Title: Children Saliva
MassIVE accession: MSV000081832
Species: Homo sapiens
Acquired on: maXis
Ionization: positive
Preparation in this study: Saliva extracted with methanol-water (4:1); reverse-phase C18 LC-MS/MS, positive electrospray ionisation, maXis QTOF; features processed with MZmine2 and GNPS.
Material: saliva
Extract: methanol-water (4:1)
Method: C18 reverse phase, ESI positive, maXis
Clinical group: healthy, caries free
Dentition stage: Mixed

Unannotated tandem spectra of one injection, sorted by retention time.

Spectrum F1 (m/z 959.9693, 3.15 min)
strong (>30%): 355.1715 511.8447 512.1079 611.8785 726.9376 959.9745
medium (5-30%): 208.0950 321.8007 326.0572 441.0451 548.7861 657.0967 691.7047 854.2739 871.6562 897.3892 913.2296 957.5353

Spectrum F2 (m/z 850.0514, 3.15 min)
strong (>30%): 807.9980 850.0516
medium (5-30%): 260.0016 297.2184 319.9328 380.8763 382.9951 425.0557 492.2197 523.9647 554.8845 640.5325 675.9830 744.4344 751.9028 773.0355 808.9871 809.0596

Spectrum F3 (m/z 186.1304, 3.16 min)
strong (>30%): 145.9303 163.1154 163.1641 163.9642 164.1254 182.1233 186.1328
medium (5-30%): 128.0975 140.0892 145.1101 163.1403

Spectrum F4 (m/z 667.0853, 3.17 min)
strong (>30%): 622.0323
medium (5-30%): 232.0864 248.9810 267.9501 289.1140 341.2444 393.9788 405.8341 409.2697 477.0022 499.9746 519.0081 531.8772 565.9683 572.6949 623.0155 624.0464 628.8198

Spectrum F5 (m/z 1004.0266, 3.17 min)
strong (>30%): 943.9809
medium (5-30%): 282.1331 378.1382 613.9789 631.6932 663.9312 685.6337 725.8355 727.9904 741.0148 752.8345 759.2338 818.8668 826.7814 828.9655 936.9310 943.8710 944.9887

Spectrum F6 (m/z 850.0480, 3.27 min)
strong (>30%): 208.9318 299.9184 403.8987 451.9505 472.9542 481.9886 503.9857 523.9507 565.9627 675.9916 692.9448 771.4871 784.9282 808.0087 809.0045 829.7567
medium (5-30%): 651.2072 777.8409

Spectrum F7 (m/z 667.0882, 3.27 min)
strong (>30%): 622.0289
medium (5-30%): 208.9095 209.0940 318.7876 339.1774 376.7267 415.9956 477.9771 514.0156 533.9100 553.0619 554.0938 572.0823 604.8973 622.2026 623.0276 624.9741 636.8723

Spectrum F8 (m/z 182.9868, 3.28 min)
strong (>30%): 141.9580 159.9653
medium (5-30%): 96.9681 113.9611 115.9399 123.1188 126.0885 131.9797 143.0903 154.9899 156.1589 160.9597 161.1008 167.9129 182.9877
weak (<5%): 150.0081

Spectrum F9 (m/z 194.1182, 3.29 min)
strong (>30%): 194.1154
medium (5-30%): 116.9709 152.9309 177.0371 191.0730

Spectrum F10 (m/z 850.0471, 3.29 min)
strong (>30%): 808.0009 850.0481
medium (5-30%): 228.1184 344.9535 450.0457 457.1994 459.9665 473.9422 492.7403 523.9595 546.4964 564.9802 568.2833 625.9067 675.9841 703.1616 808.9965 847.9879

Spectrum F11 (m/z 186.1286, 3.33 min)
strong (>30%): 97.0463 127.0910 128.0970 143.0328 143.9997 145.1021 162.0974 163.1162 164.1162 181.1255
medium (5-30%): 148.9729 161.0998

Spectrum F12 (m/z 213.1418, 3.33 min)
strong (>30%): 213.1408
medium (5-30%): 84.9618 125.9837 179.1007 195.1250
weak (<5%): 129.9313 197.1072

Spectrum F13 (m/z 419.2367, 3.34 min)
strong (>30%): 163.0556 163.0712 164.0702 207.1020 239.1248 240.1031 256.1176 260.9240 295.0526 311.0938 358.1866 378.2096
medium (5-30%): 177.0831 288.0632 311.1604 355.1732 359.0734 393.8503

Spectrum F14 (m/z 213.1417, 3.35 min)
strong (>30%): 125.9876 131.0282 131.9380 149.0127 154.9147 167.1053 178.0217 195.1385

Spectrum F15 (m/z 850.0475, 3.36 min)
strong (>30%): 228.1223 248.9190 345.1661 807.9984 850.0367
medium (5-30%): 241.9544 242.1507 277.9310 278.1366 330.9936 354.4027 516.7552 564.9709 671.9771 675.9705 733.1230 809.0156 809.1652

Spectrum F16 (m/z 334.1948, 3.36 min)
strong (>30%): 163.0727 225.1090 239.1232 301.1588 302.1644
medium (5-30%): 107.0837 164.0764 167.0700 179.0984 190.8707 195.0915 207.1017 213.0574 227.1060 241.1354 244.1248 271.1632 319.1858

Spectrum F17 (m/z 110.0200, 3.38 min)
strong (>30%): 87.0044 99.0127
medium (5-30%): 81.9375 81.9641

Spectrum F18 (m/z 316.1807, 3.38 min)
strong (>30%): 163.0726 239.1243
medium (5-30%): 99.1204 164.0777 177.0898 209.1186 240.1276 268.9058 286.1726 314.0931
weak (<5%): 179.0684 208.1065 210.1250 235.1471 237.2109 246.0556 248.2883 258.0328

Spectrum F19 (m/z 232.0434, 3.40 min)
strong (>30%): 167.0150 230.0513
medium (5-30%): 96.9319 137.1308 169.0135 171.0821 186.1126 189.0808 196.1378 203.0191 212.0355 215.1255
weak (<5%): 131.0560 148.1941 212.1966

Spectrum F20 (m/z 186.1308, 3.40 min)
strong (>30%): 163.1142 186.1296
medium (5-30%): 75.0257 114.0860 143.9560 145.0024 145.1057 164.0123 171.9725
weak (<5%): 128.0985

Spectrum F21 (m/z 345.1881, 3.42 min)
strong (>30%): 163.0721 177.0856 207.1008 239.1302 269.1328 283.1611
medium (5-30%): 164.0746 177.0613 178.0976 189.0228 193.0892 229.0975 283.2843 284.1627 315.1699

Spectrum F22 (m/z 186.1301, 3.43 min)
strong (>30%): 127.0915 130.0859 145.1046 163.1173 186.1336
medium (5-30%): 163.9456 181.9500
weak (<5%): 151.1048

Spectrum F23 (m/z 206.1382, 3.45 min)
strong (>30%): 206.1410
medium (5-30%): 97.9675 113.0588 115.9691 125.0978 145.9321 165.0518 177.0894 189.1286 189.1683
weak (<5%): 156.9837

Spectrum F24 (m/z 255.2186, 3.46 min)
strong (>30%): 255.2198
medium (5-30%): 98.0976 123.1168 124.1198 149.0244 150.0223
weak (<5%): 149.0948 154.1627 190.0536 215.1020 237.0700 238.0718 239.2380

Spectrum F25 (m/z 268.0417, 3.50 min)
strong (>30%): 111.1152 113.0600 125.0950 135.0962 207.0948 208.0995 215.0627 227.0532 228.9013
medium (5-30%): 153.9207 245.0994

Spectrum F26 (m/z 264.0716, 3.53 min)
strong (>30%): 167.0164 246.0586
medium (5-30%): 184.0452 187.0224 226.0536 244.0644 247.0605 248.0566 264.0708
weak (<5%): 131.0609 162.0868 167.0446 169.0144 185.0250 190.0964 245.0699 246.1846 262.0802

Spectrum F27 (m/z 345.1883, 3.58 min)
strong (>30%): 163.0741 177.0901 195.0234 207.1017 239.1242 262.9385 269.1321 309.0695 321.0458 343.2675
medium (5-30%): 102.0943 115.0889 186.9611 195.9403 240.1253 283.1468 287.0859 320.9330

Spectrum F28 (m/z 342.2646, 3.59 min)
strong (>30%): 342.2640
medium (5-30%): 123.1213 151.1487 198.9666 239.1306 265.0471 283.1136 340.2967
weak (<5%): 181.9507 217.9941 271.1534 281.1761 308.1732 313.2101 325.8665

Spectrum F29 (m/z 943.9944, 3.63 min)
strong (>30%): 943.9872
medium (5-30%): 163.0806 169.1291 439.8691 459.7516 538.8267 644.0200 644.6684 729.0447 741.0433 741.1829 750.1141 766.4248 843.6464 857.4056 862.8680 885.4065 906.6151

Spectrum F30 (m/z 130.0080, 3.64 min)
strong (>30%): 88.9825 110.0204 120.0221 130.0071
medium (5-30%): 86.0124

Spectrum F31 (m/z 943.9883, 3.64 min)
strong (>30%): 944.0017
medium (5-30%): 147.0024 198.0720 228.1148 249.1178 321.2358 363.9148 440.0789 445.1503 495.7657 537.1058 564.7372 569.2227 689.0255 725.1478 787.9209 848.7251 880.6425

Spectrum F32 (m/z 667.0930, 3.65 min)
strong (>30%): 622.0253 623.0425
medium (5-30%): 323.2942 331.9471 354.9385 371.1188 396.1704 413.9706 429.0428 477.9834 485.0208 515.0677 523.9395 540.0084 540.9974 622.0901 624.0201 628.9039

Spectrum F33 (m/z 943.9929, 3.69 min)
strong (>30%): 943.9979
medium (5-30%): 208.0888 238.0762 293.1775 380.8437 486.0191 561.2352 581.1221 728.0182 732.1453 803.7946 809.9360 828.7112 859.7861 877.1916 887.1561 905.1982 928.0078

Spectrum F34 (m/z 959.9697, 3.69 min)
strong (>30%): 959.9705
medium (5-30%): 195.1114 195.1420 279.1296 329.0380 353.0510 360.7872 451.9900 517.9078 601.3059 628.6183 666.9867 693.9780 733.0333 765.1190 824.9272 898.8713 957.4849

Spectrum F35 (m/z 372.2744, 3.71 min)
strong (>30%): 88.0759 372.2746
medium (5-30%): 89.0762 95.0844 114.0906 122.1033 123.1159 170.1557 189.0560 230.8953 269.1401 289.0259 325.8608 329.0221
weak (<5%): 112.1090 163.0732 241.0830 326.2343

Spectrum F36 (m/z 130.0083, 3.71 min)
strong (>30%): 87.0045 97.0079 130.0070
medium (5-30%): 88.9821

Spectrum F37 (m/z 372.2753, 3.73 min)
strong (>30%): 372.2744
medium (5-30%): 88.0751 170.1566
weak (<5%): 123.1198 171.1569 172.0022 185.1160 199.0982 203.1285 207.0950 225.1373 266.0359 291.1295 292.9446 295.0736 311.1383 323.9204 368.8967

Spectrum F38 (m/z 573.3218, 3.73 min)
strong (>30%): 177.0895 207.0987 283.1539 315.1804
medium (5-30%): 177.0616 195.0978 208.1005 227.1244 239.1223 253.1368 256.8874 309.0746 321.8785 348.1912 358.8887 534.0272 541.2913 542.3121

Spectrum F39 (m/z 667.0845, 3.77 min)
strong (>30%): 622.0252
medium (5-30%): 80.9425 133.0838 206.0826 228.1162 229.9208 248.1039 269.9276 293.1706 331.2113 393.9139 540.0043 545.9301 601.2173 623.0414 642.4441 649.8967 665.4634

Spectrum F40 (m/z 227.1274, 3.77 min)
strong (>30%): 178.0024 187.0327 204.0234 207.9937 208.0989 227.1310

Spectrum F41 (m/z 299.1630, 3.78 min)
strong (>30%): 199.0704 299.1608
medium (5-30%): 106.0717 143.0108 181.0011 200.9016 211.1187 221.1162 230.0434 257.2557 297.0761
weak (<5%): 280.1429

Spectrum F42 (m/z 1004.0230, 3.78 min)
strong (>30%): 943.9952
medium (5-30%): 226.1060 229.1245 285.1246 330.9742 335.9672 437.2994 554.5439 613.6956 737.7783 767.1217 767.2433 834.5836 909.7682 932.0422 943.9380 944.9861 945.9839

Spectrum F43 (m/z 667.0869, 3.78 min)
strong (>30%): 622.0305
medium (5-30%): 331.9387 393.9832 401.0202 432.8849 446.8512 455.9931 475.9958 514.1880 555.0133 556.0618 569.9160 588.9280 606.5963 621.9786 623.0084 623.9296 624.8777

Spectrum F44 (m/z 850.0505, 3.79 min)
strong (>30%): 541.0045 675.9788 807.9993 809.0180
medium (5-30%): 228.1209 250.1471 269.9729 287.1269 427.0180 451.2767 471.9716 496.2261 585.3929 655.9767 686.8509 696.0684 696.8703 704.7759

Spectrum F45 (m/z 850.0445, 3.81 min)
strong (>30%): 476.9311 807.9911 808.0376 809.0016
medium (5-30%): 206.1170 227.9221 324.9474 329.0770 358.9829 473.9793 477.1135 490.9888 625.0050 644.0227 654.8733 675.9762 730.0264 823.4589

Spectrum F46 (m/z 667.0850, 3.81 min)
strong (>30%): 622.0258
medium (5-30%): 214.9186 234.9319 270.8924 271.0125 272.9356 292.0713 352.9346 393.1466 414.9608 415.9191 451.1246 455.9861 468.0568 492.9514 524.6873 623.0212 623.0412

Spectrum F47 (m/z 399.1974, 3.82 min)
strong (>30%): 337.1581 399.2007
medium (5-30%): 101.0736 123.0447 133.9691 155.0662 168.1006 177.0060 185.9444 212.0888 239.1327 244.0907 272.0324 328.8513 361.3565 365.0150 375.1481 397.3146

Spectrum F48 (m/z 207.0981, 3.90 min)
strong (>30%): 177.0878
medium (5-30%): 94.0374 178.0979 207.0962

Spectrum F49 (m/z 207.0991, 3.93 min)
strong (>30%): 177.0868
medium (5-30%): 102.0511 124.0691 171.1224 177.1109 177.2103 178.1084 188.1645 195.0326
weak (<5%): 177.1960 177.9769

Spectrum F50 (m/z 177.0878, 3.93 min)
strong (>30%): 177.0887
medium (5-30%): 140.9971 157.9991 174.9667
weak (<5%): 159.0775

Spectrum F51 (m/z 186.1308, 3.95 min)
strong (>30%): 145.1073 163.1156 186.1285
medium (5-30%): 75.0268 99.0612 127.0923 146.1117 163.9612 164.0929 164.1143 181.1274
weak (<5%): 181.0386

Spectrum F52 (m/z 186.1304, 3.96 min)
strong (>30%): 145.1041 163.1143 186.1298
medium (5-30%): 75.0236 79.0238 105.9317 125.9847 127.0941 146.1059 163.9371 164.1256 172.0340 181.1290

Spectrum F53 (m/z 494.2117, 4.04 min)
strong (>30%): 120.0797 144.1012 494.2129
medium (5-30%): 133.0665 143.0511 228.0562 269.1389 317.1279 323.2344 339.0561 364.8689 385.1608 458.1220 458.3264 467.1592
weak (<5%): 206.0063 486.9791 491.3148

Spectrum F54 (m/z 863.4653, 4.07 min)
strong (>30%): 443.2237
medium (5-30%): 140.0675 177.0273 263.1350 381.1833 443.2951 444.2018 444.2284 475.7253 513.9312 514.9496 550.7492 579.2220 583.2003 624.9329 796.6088 826.6713 847.9750

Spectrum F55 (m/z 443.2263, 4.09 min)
strong (>30%): 121.0604 162.9982 193.0744 256.1298 339.2118 364.0282 379.1646 379.1962 382.2005 384.2109 386.1618 397.1609 403.0117 427.3080 441.2003
medium (5-30%): 306.8675 369.1768 399.8001

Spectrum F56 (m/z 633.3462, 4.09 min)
strong (>30%): 207.0993 283.1499 301.1628
medium (5-30%): 130.9924 151.0733 163.0701 239.1279 240.1234 253.1396 257.1306 269.1353 287.1418 315.1718 475.2157 507.5276 570.8558 571.3639 602.3181

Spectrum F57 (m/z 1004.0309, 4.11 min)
strong (>30%): 943.9967 944.9841
medium (5-30%): 83.0204 139.0791 226.1098 286.9960 389.9727 453.9574 628.9542 629.2368 750.6534 776.0350 788.4894 821.6285 874.8978 884.7880 943.9050 959.7999

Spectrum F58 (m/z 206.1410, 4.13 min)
strong (>30%): 82.0620 165.1378 206.1410
medium (5-30%): 95.0841 102.0533 159.0058 165.1087 166.1410 172.0396 180.9656 184.9634 188.1281
weak (<5%): 170.1154

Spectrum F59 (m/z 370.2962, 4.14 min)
strong (>30%): 370.2998
medium (5-30%): 195.9801 309.2131 320.9596 346.2403 347.0835 358.0145

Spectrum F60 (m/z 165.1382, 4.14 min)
strong (>30%): 111.1240 138.1272 139.1325
medium (5-30%): 96.0817 112.1204 125.9902 165.1346
